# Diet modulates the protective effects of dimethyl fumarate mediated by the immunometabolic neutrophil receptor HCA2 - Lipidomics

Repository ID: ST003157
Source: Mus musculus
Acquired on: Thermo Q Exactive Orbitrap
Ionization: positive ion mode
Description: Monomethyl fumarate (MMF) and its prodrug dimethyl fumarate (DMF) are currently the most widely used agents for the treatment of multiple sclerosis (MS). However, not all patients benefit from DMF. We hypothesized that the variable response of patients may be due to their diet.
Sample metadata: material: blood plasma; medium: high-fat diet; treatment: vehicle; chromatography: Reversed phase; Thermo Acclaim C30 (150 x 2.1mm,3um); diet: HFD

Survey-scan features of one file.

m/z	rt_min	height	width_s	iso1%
1638.241	12.89	1.2e6	16	-
1620.194	12.89	1.2e6	16	-
1596.183	12.89	1.1e6	26	124
847.664	12.89	9.8e5	28	-
874.669	12.89	7.9e5	22	-
1614.171	12.89	7.6e5	19	-
1204.402	12.95	1.0e7	19	156
1598.709	12.95	9.1e6	13	59
788.557	12.95	8.6e6	16	59
826.630	12.95	4.9e6	20	53
1215.930	12.95	4.0e6	16	185
788.519	12.95	3.8e6	19	51
2386.815	12.95	2.8e6	13	75
811.099	12.95	2.7e6	22	-
1238.397	12.95	2.5e6	19	192
2005.042	12.95	2.5e6	10	-
799.607	12.95	2.4e6	19	100
1632.204	12.95	2.3e6	16	139
1609.734	12.95	2.0e6	10	294
788.736	12.95	2.0e6	22	41
1587.221	12.95	1.9e6	13	132
1644.225	12.95	1.8e6	13	71
1992.009	12.95	1.8e6	13	190
1666.693	12.95	1.3e6	16	-
788.476	12.95	1.2e6	16	-
1627.681	12.95	9.3e5	13	-
1569.224	12.95	9.0e5	17	-
990.705	12.95	9.0e5	13	-
1203.412	12.95	7.8e5	19	-
788.844	12.95	6.8e5	22	-
1639.711	12.95	6.6e5	13	-
1246.899	12.95	6.6e5	16	-
1233.381	12.95	6.2e5	16	103
1683.187	12.95	5.8e5	16	-
1621.260	13.01	1.1e7	16	94
1666.192	13.01	5.5e6	16	95
1689.248	13.01	1.5e6	13	81
1249.924	13.01	1.4e6	13	178
1272.389	13.01	1.1e6	16	155
1678.220	13.01	1.1e6	13	-
1645.731	13.01	9.5e5	13	-
822.124	13.01	8.5e5	16	48
1734.180	13.01	8.3e5	16	124
1283.915	13.01	8.3e5	13	125
1306.384	13.01	6.9e5	16	135
960.594	13.01	6.9e5	25	42
1245.911	13.01	6.8e5	16	-
1279.899	13.01	4.2e5	13	-
946.573	13.06	2.8e6	28	56
901.637	13.06	2.2e6	21	64
742.610	13.06	2.0e6	21	48
895.577	13.06	2.0e6	31	48
892.602	13.06	1.3e6	28	54
868.554	13.06	1.3e6	31	-
849.617	13.06	7.0e5	32	-
870.560	13.06	6.4e5	12	40
922.613	13.06	4.0e5	12	-
1014.562	13.11	1.4e6	18	71
1082.548	13.11	8.9e5	21	-
936.544	13.11	4.9e5	12	-
665.513	13.11	3.5e5	14	-
1096.567	13.11	3.3e5	14	-
984.706	13.16	1.8e6	12	61
886.628	13.16	1.6e6	20	61
686.573	13.16	1.4e6	11	53
1624.220	13.16	1.4e6	11	-
1479.137	13.16	1.2e6	12	108
669.544	13.16	6.4e5	14	-
764.641	13.16	5.4e5	11	-
651.536	13.16	3.8e5	11	-
1150.535	13.16	3.1e5	14	-
877.574	13.16	1.9e5	49	-
691.528	13.20	2.7e6	14	49
1482.905	13.20	1.6e6	14	88
1189.791	13.20	1.5e6	11	68
929.733	13.20	1.4e6	14	52
1504.888	13.20	9.9e5	14	79
1167.810	13.20	9.5e5	14	76
1499.932	13.20	7.9e5	14	95
1595.245	13.20	7.6e5	14	75
1518.185	13.20	6.9e5	11	90
805.632	13.20	6.3e5	17	39
734.606	13.20	6.1e5	20	-
1455.134	13.20	4.8e5	14	87
1628.253	13.20	3.9e5	14	72
1540.164	13.20	3.8e5	11	85
1184.836	13.20	3.8e5	11	-
720.554	13.20	3.0e5	11	-
954.615	13.20	3.0e5	11	-
951.715	13.20	2.0e5	11	-
730.575	13.25	8.6e6	14	44
589.556	13.25	3.5e6	14	44
817.642	13.25	2.7e6	20	17
752.558	13.25	2.0e6	14	51
774.541	13.25	1.1e6	14	39
928.602	13.25	1.1e6	23	62
1566.182	13.25	5.2e5	12	-
1010.720	13.25	4.9e5	12	49
858.600	13.25	4.6e5	23	-
804.552	13.25	4.0e5	28	-
